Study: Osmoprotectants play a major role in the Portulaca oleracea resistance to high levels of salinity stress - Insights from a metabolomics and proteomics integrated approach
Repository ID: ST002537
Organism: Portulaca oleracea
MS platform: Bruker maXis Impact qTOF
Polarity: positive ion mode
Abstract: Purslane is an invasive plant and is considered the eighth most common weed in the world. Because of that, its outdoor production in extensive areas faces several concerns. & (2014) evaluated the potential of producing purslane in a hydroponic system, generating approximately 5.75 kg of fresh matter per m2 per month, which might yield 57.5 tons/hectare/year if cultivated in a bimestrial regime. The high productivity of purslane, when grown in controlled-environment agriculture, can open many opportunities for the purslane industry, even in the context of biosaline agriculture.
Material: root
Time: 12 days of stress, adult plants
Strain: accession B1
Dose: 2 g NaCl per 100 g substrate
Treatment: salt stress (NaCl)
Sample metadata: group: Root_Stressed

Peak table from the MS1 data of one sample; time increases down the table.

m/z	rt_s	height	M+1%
661.814	505	8.5e2	-
297.878	506	1.1e3	-
471.870	506	1.1e3	-
299.873	506	8.6e2	-
327.078	506	8.3e2	-
719.855	506	8.3e2	-
549.407	506	7.8e2	-
952.357	507	8.6e2	-
1042.247	507	7.9e2	-
300.895	507	1.0e3	-
836.273	507	9.7e2	-
438.379	508	1.0e3	-
780.556	508	8.8e2	-
523.865	508	8.6e2	-
362.866	508	7.1e2	-
345.135	508	1.1e3	-
720.190	508	8.6e2	-
739.874	508	7.2e2	-
758.219	508	7.2e2	-
430.912	509	1.1e3	-
406.329	509	9.4e2	-
797.579	510	9.2e2	-
739.536	511	1.2e3	-
1042.747	511	7.9e2	-
436.278	513	1.4e3	-
300.929	513	8.0e2	-
894.648	513	7.4e2	-
954.682	513	9.4e2	-
816.591	513	8.6e2	-
345.135	514	1.0e3	-
913.329	514	8.1e2	-
874.968	514	8.0e2	-
684.205	514	7.6e2	-
360.323	514	9.2e2	-
664.463	514	8.8e2	-
781.057	514	7.9e2	-
316.869	514	7.8e2	-
933.011	514	7.5e2	-
681.830	515	9.2e2	-
758.552	515	8.9e2	-
468.389	515	8.2e2	-
955.184	515	7.9e2	-
1012.724	515	7.8e2	-
1129.310	516	1.1e3	-
523.863	516	7.9e2	-
1041.745	517	7.2e2	-
925.661	517	1.1e3	-
353.267	517	8.6e2	-
308.193	517	7.4e2	-
306.894	518	1.2e3	-
897.142	518	7.4e2	-
817.262	519	8.0e2	-
371.228	520	7.9e2	-
739.203	520	7.7e2	-
751.537	520	9.4e2	-
867.618	520	9.0e2	-
378.901	520	8.6e2	-
489.808	521	1.3e3	-
513.843	521	9.6e2	-
1521.971	521	8.8e2	-
642.800	521	8.3e2	-
809.577	521	8.2e2	83
495.836	521	8.0e2	-
896.641	521	7.7e2	-
983.703	521	8.2e2	-
720.192	522	1.4e3	-
1071.269	522	7.3e2	-
315.157	522	8.6e2	-
959.965	522	8.6e2	-
778.232	522	8.2e2	-
836.607	523	7.8e2	-
438.380	523	8.1e2	-
406.330	523	8.0e2	-
549.405	523	7.8e2	-
722.517	524	7.8e2	-
297.243	524	7.6e2	-
664.466	524	7.0e2	-
1042.244	524	7.4e2	-
461.362	525	1.2e3	-
758.219	525	7.8e2	-
300.932	525	7.3e2	-
868.121	526	7.8e2	-
955.184	526	7.4e2	-
835.939	527	7.9e2	-
926.163	528	9.4e2	-
816.926	529	1.1e3	-
371.229	529	7.5e2	-
353.267	529	9.0e2	-
701.179	529	7.5e2	-
700.508	529	7.4e2	-
345.134	530	1.2e3	-
778.232	531	1.1e3	-
955.687	531	7.6e2	-
549.406	532	9.8e2	-
297.878	532	9.3e2	-
453.784	532	7.2e2	-
397.270	532	8.4e2	-
1521.971	533	7.8e2	-
354.285	533	1.4e3	-
875.617	533	1.2e3	-
